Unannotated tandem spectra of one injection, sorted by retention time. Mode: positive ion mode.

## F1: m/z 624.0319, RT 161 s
269.936, 1%; 289.942, 1%; 331.954, 1%; 351.958, 1%; 393.971, 3%; 413.975, 3%; 415.972, 2%; 455.985, 3%; 457.983, 1%; 475.991, 3%; 477.988, 5%; 540.005, 11%; 541.007, 1%; 558.016, 4%; 622.028, 100%; 624.032, 2%

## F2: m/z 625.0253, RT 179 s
125.990, 1%; 269.937, 1%; 289.943, 2%; 290.928, 1%; 291.938, 2%; 331.954, 3%; 333.947, 1%; 349.960, 1%; 351.961, 2%; 353.950, 1%; 371.964, 1%; 373.963, 1%; 393.970, 5%; 395.967, 2%; 413.976, 4%; 415.974, 3%; 455.986, 5%; 457.985, 2%; 475.992, 4%; 477.986, 7%; 478.987, 2%; 540.005, 17%; 541.007, 4%; 542.004, 1%; 558.014, 6%; 559.021, 2%; 622.028, 100%; 623.030, 38%

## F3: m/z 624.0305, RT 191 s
289.944, 1%; 331.953, 1%; 351.958, 2%; 393.970, 3%; 413.976, 2%; 415.971, 2%; 455.986, 3%; 475.993, 3%; 477.988, 5%; 540.005, 11%; 541.008, 2%; 558.016, 5%; 622.028, 100%; 624.035, 2%

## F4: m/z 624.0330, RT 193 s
289.943, 1%; 331.953, 2%; 351.959, 1%; 393.970, 3%; 413.976, 2%; 415.972, 2%; 455.986, 2%; 475.992, 2%; 477.988, 4%; 540.005, 11%; 541.007, 2%; 558.017, 4%; 622.029, 100%; 624.033, 2%

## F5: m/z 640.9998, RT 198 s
129.101, 13%; 192.946, 13%; 230.890, 16%; 270.927, 14%; 290.993, 19%; 294.024, 14%; 301.046, 17%; 318.984, 14%; 328.862, 16%; 329.002, 17%; 352.855, 14%; 358.064, 17%; 385.822, 16%; 431.013, 13%; 496.961, 16%; 509.123, 20%; 514.388, 13%; 517.977, 16%; 526.031, 13%; 538.015, 16%; 539.967, 14%; 582.006, 14%; 583.019, 14%; 601.727, 16%; 602.017, 100%; 603.028, 34%; 637.941, 19%; 637.977, 22%

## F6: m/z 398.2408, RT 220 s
113.965, 16%; 115.877, 10%; 115.959, 100%; 116.963, 10%; 133.970, 48%; 165.951, 12%; 167.092, 10%; 207.964, 12%; 212.908, 10%; 225.094, 10%; 241.008, 12%; 243.762, 10%; 271.926, 13%; 287.951, 10%; 295.978, 16%; 307.973, 10%; 312.957, 10%; 324.171, 10%; 331.210, 11%; 335.142, 10%; 355.959, 11%; 360.083, 10%; 369.979, 12%; 371.965, 10%; 373.974, 16%; 374.006, 12%; 393.972, 27%; 395.967, 9%

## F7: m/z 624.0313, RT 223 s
269.939, 1%; 289.943, 1%; 331.953, 2%; 351.960, 1%; 393.970, 3%; 413.975, 2%; 415.972, 2%; 455.986, 3%; 457.982, 1%; 475.993, 3%; 477.989, 4%; 540.005, 12%; 541.007, 2%; 558.015, 4%; 622.029, 100%; 624.034, 2%

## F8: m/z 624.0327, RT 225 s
289.944, 1%; 331.953, 2%; 351.960, 2%; 393.970, 3%; 413.975, 2%; 415.972, 2%; 455.987, 2%; 475.992, 3%; 477.988, 6%; 478.987, 1%; 540.005, 12%; 541.007, 2%; 558.014, 4%; 622.028, 100%; 624.030, 2%

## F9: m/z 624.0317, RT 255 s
269.938, 1%; 331.954, 1%; 351.959, 1%; 393.969, 3%; 413.975, 2%; 415.971, 2%; 455.986, 3%; 457.982, 1%; 475.991, 3%; 477.989, 5%; 540.005, 10%; 541.007, 2%; 558.014, 4%; 622.028, 100%; 624.029, 2%

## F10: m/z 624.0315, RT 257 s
289.943, 1%; 331.952, 2%; 351.957, 2%; 393.970, 3%; 413.977, 2%; 415.974, 3%; 455.986, 2%; 457.983, 1%; 475.993, 3%; 477.989, 5%; 540.004, 11%; 541.006, 2%; 558.015, 4%; 622.028, 100%; 624.032, 2%

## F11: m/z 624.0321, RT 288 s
287.948, 1%; 289.943, 1%; 331.953, 2%; 351.959, 1%; 393.970, 3%; 413.976, 2%; 415.970, 2%; 455.986, 3%; 457.982, 1%; 475.992, 3%; 477.988, 5%; 540.006, 12%; 541.006, 2%; 558.015, 4%; 622.029, 100%; 624.031, 2%

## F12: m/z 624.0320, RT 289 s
289.941, 1%; 331.953, 2%; 351.961, 1%; 393.969, 3%; 413.977, 2%; 415.972, 2%; 455.984, 3%; 457.983, 1%; 475.992, 3%; 477.988, 5%; 540.005, 12%; 541.006, 2%; 558.015, 5%; 622.029, 100%; 624.034, 3%

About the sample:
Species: Homo sapiens
Mass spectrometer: maXis
Method: aqueous extract, maXis
Material: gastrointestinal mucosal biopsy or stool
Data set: Human dataset
